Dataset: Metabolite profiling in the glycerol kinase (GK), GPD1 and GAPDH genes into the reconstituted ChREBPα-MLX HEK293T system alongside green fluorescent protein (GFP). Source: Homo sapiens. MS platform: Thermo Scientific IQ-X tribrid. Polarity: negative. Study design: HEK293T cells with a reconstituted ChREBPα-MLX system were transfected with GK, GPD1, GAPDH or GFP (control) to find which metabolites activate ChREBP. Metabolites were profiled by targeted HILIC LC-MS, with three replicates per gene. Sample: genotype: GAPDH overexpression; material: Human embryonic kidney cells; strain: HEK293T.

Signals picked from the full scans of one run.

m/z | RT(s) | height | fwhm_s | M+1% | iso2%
71.014 | 398 | 7.1e4 | 6 | - | -
163.061 | 398 | 6.4e4 | 9 | - | -
80.965 | 398 | 6.3e4 | 7 | - | -
89.028 | 398 | 6.2e4 | 13 | - | -
85.029 | 398 | 5.9e4 | 6 | - | -
172.061 | 398 | 5.9e4 | 9 | - | -
145.050 | 398 | 5.0e4 | 7 | - | -
91.030 | 398 | 4.7e4 | 14 | - | -
236.077 | 398 | 4.7e4 | 7 | - | -
127.040 | 398 | 4.3e4 | 6 | - | -
135.045 | 398 | 4.3e4 | 15 | - | -
103.040 | 398 | 4.2e4 | 27 | - | -
111.009 | 398 | 4.1e4 | 9 | - | -
156.066 | 398 | 4.0e4 | 6 | - | -
589.209 | 398 | 3.9e4 | 6 | - | -
123.902 | 398 | 3.6e4 | 21 | - | -
366.121 | 398 | 3.6e4 | 6 | - | -
187.061 | 398 | 3.2e4 | 17 | - | -
236.114 | 398 | 3.1e4 | 6 | - | -
497.167 | 398 | 2.9e4 | 6 | - | -
116.900 | 398 | 2.9e4 | 14 | - | -
280.997 | 398 | 2.8e4 | 11 | - | -
82.030 | 398 | 2.8e4 | 7 | - | -
98.061 | 398 | 2.7e4 | 6 | - | -
207.068 | 398 | 2.4e4 | 12 | - | -
72.009 | 398 | 2.1e4 | 6 | - | -
346.054 | 398 | 2.1e4 | 7 | - | -
86.025 | 398 | 2.1e4 | 7 | - | -
139.897 | 398 | 2.0e4 | 29 | - | -
77.969 | 398 | 1.9e4 | 6 | - | -
273.983 | 398 | 1.9e4 | 10 | - | -
123.045 | 398 | 1.9e4 | 15 | - | -
91.040 | 398 | 1.8e4 | 15 | - | -
110.025 | 398 | 1.8e4 | 20 | - | -
224.077 | 398 | 1.7e4 | 7 | - | -
175.025 | 398 | 1.7e4 | 6 | - | -
78.967 | 398 | 1.6e4 | 7 | - | -
469.172 | 398 | 1.6e4 | 6 | - | -
151.061 | 398 | 1.6e4 | 21 | - | -
218.078 | 398 | 1.5e4 | 12 | - | -
179.035 | 398 | 1.5e4 | 6 | - | -
125.900 | 398 | 1.3e4 | 21 | - | -
118.897 | 398 | 1.3e4 | 23 | - | -
285.045 | 399 | 5.4e4 | 15 | - | -
445.157 | 399 | 4.8e4 | 8 | 18 | -
143.071 | 399 | 4.3e4 | 14 | - | -
144.103 | 399 | 2.8e4 | 8 | - | -
233.066 | 399 | 2.4e4 | 9 | - | -
279.089 | 399 | 1.9e4 | 9 | - | -
395.136 | 399 | 1.7e4 | 6 | - | -
279.048 | 399 | 1.3e4 | 9 | - | -
284.049 | 399 | 1.2e4 | 15 | - | -
230.013 | 401 | 9.2e4 | 6 | - | -
140.072 | 401 | 7.6e4 | 14 | 7 | -
202.083 | 401 | 4.1e4 | 8 | - | -
201.040 | 401 | 3.7e4 | 8 | - | -
279.011 | 401 | 2.9e4 | 6 | - | -
281.027 | 401 | 2.3e4 | 8 | - | -
413.147 | 401 | 2.0e4 | 6 | - | -
251.070 | 401 | 1.6e4 | 9 | - | -
234.014 | 401 | 1.6e4 | 6 | - | -
259.059 | 401 | 1.5e4 | 9 | - | -
696.143 | 401 | 1.4e4 | 8 | - | -
199.025 | 401 | 1.3e4 | 9 | - | -
320.092 | 402 | 1.7e5 | 8 | 13 | 4
321.049 | 402 | 8.7e4 | 8 | 11 | -
369.098 | 402 | 3.4e4 | 8 | - | -
399.131 | 402 | 1.8e4 | 8 | - | -
161.057 | 404 | 1.5e5 | 6 | - | -
253.093 | 404 | 6.9e4 | 8 | 10 | -
289.069 | 404 | 3.3e4 | 8 | - | -
199.072 | 404 | 1.7e4 | 9 | - | -
173.093 | 405 | 1.6e5 | 8 | 7 | -
175.061 | 405 | 1.6e5 | 8 | 7 | -
208.934 | 405 | 6.7e4 | 8 | - | -
116.959 | 405 | 6.7e4 | 23 | - | -
166.054 | 405 | 5.9e4 | 23 | - | -
172.958 | 405 | 5.0e4 | 12 | - | -
140.996 | 405 | 3.8e4 | 24 | - | -
116.928 | 405 | 3.7e4 | 15 | - | -
210.931 | 405 | 2.7e4 | 8 | - | -
259.093 | 405 | 1.8e4 | 8 | - | -
234.044 | 405 | 1.3e4 | 11 | - | -
161.045 | 407 | 1.4e5 | 11 | 7 | -
267.065 | 407 | 9.7e4 | 8 | 10 | -
115.040 | 407 | 7.2e4 | 9 | - | -
194.906 | 407 | 7.1e4 | 8 | - | -
223.025 | 407 | 3.7e4 | 8 | - | -
275.054 | 407 | 3.0e4 | 9 | - | -
117.056 | 407 | 2.9e4 | 9 | - | -
170.997 | 407 | 2.4e4 | 15 | - | -
194.046 | 407 | 2.0e4 | 6 | - | -
205.035 | 407 | 2.0e4 | 11 | - | -
330.061 | 407 | 1.9e4 | 8 | - | -
327.086 | 407 | 1.9e4 | 8 | - | -
116.900 | 407 | 1.7e4 | 8 | - | -
206.075 | 407 | 1.7e4 | 14 | - | -
318.042 | 407 | 1.6e4 | 11 | - | -
99.045 | 407 | 1.5e4 | 17 | - | -
358.125 | 407 | 1.5e4 | 17 | - | -
231.098 | 409 | 1.8e5 | 8 | 10 | -
275.088 | 409 | 7.7e4 | 8 | - | -
399.095 | 409 | 7.3e4 | 8 | - | -
265.148 | 409 | 6.8e4 | 17 | 13 | -
203.056 | 409 | 6.0e4 | 8 | - | -
129.019 | 409 | 5.7e4 | 8 | - | -
281.081 | 409 | 4.7e4 | 8 | 14 | -
264.054 | 409 | 3.9e4 | 6 | - | -
486.109 | 409 | 3.7e4 | 6 | - | -
206.049 | 409 | 3.3e4 | 8 | - | -
162.023 | 409 | 3.2e4 | 8 | - | -
229.083 | 409 | 2.8e4 | 12 | - | -
311.037 | 409 | 2.6e4 | 9 | - | -
377.002 | 409 | 2.3e4 | 6 | - | -
214.072 | 409 | 1.6e4 | 12 | - | -
253.056 | 409 | 1.2e4 | 8 | - | -
195.055 | 410 | 3.5e4 | 8 | - | -
443.121 | 410 | 2.7e4 | 8 | - | -
278.981 | 410 | 1.9e4 | 6 | - | -
369.121 | 412 | 8.1e4 | 6 | 14 | -
407.080 | 412 | 6.6e4 | 8 | 12 | -
371.136 | 412 | 5.5e4 | 11 | - | -
368.124 | 412 | 2.2e4 | 6 | - | -
258.062 | 412 | 1.9e4 | 9 | - | -
323.079 | 412 | 1.6e4 | 6 | - | -
470.114 | 412 | 1.5e4 | 8 | - | -
353.089 | 412 | 1.3e4 | 8 | - | -
331.071 | 413 | 4.9e4 | 9 | 15 | -
281.027 | 413 | 3.8e4 | 9 | 11 | -
245.078 | 413 | 2.5e4 | 11 | - | -
335.095 | 413 | 1.8e4 | 12 | - | -
286.978 | 415 | 1.1e5 | 14 | 5 | 14
271.004 | 415 | 7.2e4 | 14 | - | -
572.079 | 415 | 5.8e4 | 8 | 19 | -
304.071 | 415 | 3.6e4 | 12 | - | -
124.373 | 415 | 2.0e4 | 7 | - | -
123.643 | 415 | 1.9e4 | 7 | - | -
263.070 | 415 | 1.8e4 | 7 | - | -
374.037 | 415 | 1.7e4 | 6 | - | -
521.033 | 415 | 1.5e4 | 12 | - | -
111.947 | 415 | 1.5e4 | 7 | - | -
874.094 | 416 | 2.0e5 | 7 | 29 | 35
125.007 | 416 | 1.8e5 | 9 | - | -
106.981 | 416 | 4.4e4 | 7 | - | -
537.007 | 416 | 3.5e4 | 12 | 11 | 34
81.953 | 416 | 3.5e4 | 6 | - | -
999.109 | 416 | 3.1e4 | 6 | - | -
364.092 | 416 | 2.6e4 | 15 | - | -
196.028 | 416 | 2.5e4 | 7 | - | -
503.112 | 416 | 2.1e4 | 9 | - | -
662.021 | 416 | 1.6e4 | 9 | - | -
418.096 | 416 | 1.6e4 | 7 | - | -
118.055 | 418 | 1.5e5 | 14 | 8 | 48
241.012 | 418 | 4.8e4 | 9 | - | -
378.097 | 418 | 4.3e4 | 10 | - | -
306.100 | 419 | 1.6e5 | 10 | 12 | -
245.095 | 419 | 7.1e4 | 6 | - | -
118.057 | 419 | 4.3e4 | 14 | 19 | -
305.104 | 419 | 4.0e4 | 9 | - | -
118.059 | 419 | 2.4e4 | 10 | 34 | -
324.087 | 419 | 2.1e4 | 7 | - | -
164.000 | 419 | 1.2e4 | 11 | - | -
322.095 | 421 | 1.9e5 | 6 | 9 | -
72.009 | 421 | 1.2e5 | 10 | - | -
267.065 | 421 | 1.1e5 | 7 | - | -
217.048 | 421 | 5.2e4 | 7 | - | -
321.098 | 421 | 4.2e4 | 6 | - | -
299.025 | 421 | 3.4e4 | 7 | - | -
247.093 | 421 | 1.7e4 | 7 | - | -
156.007 | 421 | 1.5e4 | 9 | - | -
382.104 | 422 | 1.4e5 | 7 | - | -
399.095 | 422 | 6.1e4 | 7 | - | -
129.019 | 422 | 6.0e4 | 9 | - | -
159.030 | 422 | 4.9e4 | 9 | - | -
508.128 | 422 | 3.7e4 | 6 | - | -
202.036 | 422 | 3.3e4 | 14 | - | -
297.076 | 422 | 3.1e4 | 7 | - | -
160.061 | 422 | 2.9e4 | 20 | - | -
188.056 | 422 | 2.1e4 | 10 | - | -
431.091 | 422 | 1.8e4 | 15 | - | -
281.021 | 422 | 1.7e4 | 9 | - | -
443.122 | 422 | 1.6e4 | 9 | - | -
234.044 | 422 | 1.5e4 | 7 | - | -
377.002 | 422 | 1.3e4 | 8 | - | -
383.114 | 424 | 9.9e4 | 9 | 21 | 51
250.093 | 424 | 9.8e4 | 8 | 11 | -
413.110 | 424 | 4.3e4 | 8 | - | -
145.014 | 424 | 3.4e4 | 8 | - | -
194.049 | 424 | 3.0e4 | 8 | - | -
328.125 | 424 | 2.5e4 | 8 | - | -
287.038 | 424 | 2.3e4 | 12 | - | -
263.016 | 424 | 2.2e4 | 12 | - | -
189.077 | 424 | 1.9e4 | 11 | - | -
397.116 | 425 | 1.2e5 | 8 | 15 | -
119.035 | 425 | 4.5e4 | 20 | - | -
188.067 | 425 | 4.4e4 | 9 | - | -
396.119 | 425 | 3.4e4 | 8 | - | -
427.126 | 425 | 3.3e4 | 27 | 17 | -
209.066 | 425 | 2.8e4 | 8 | - | -
189.040 | 425 | 2.6e4 | 21 | - | -
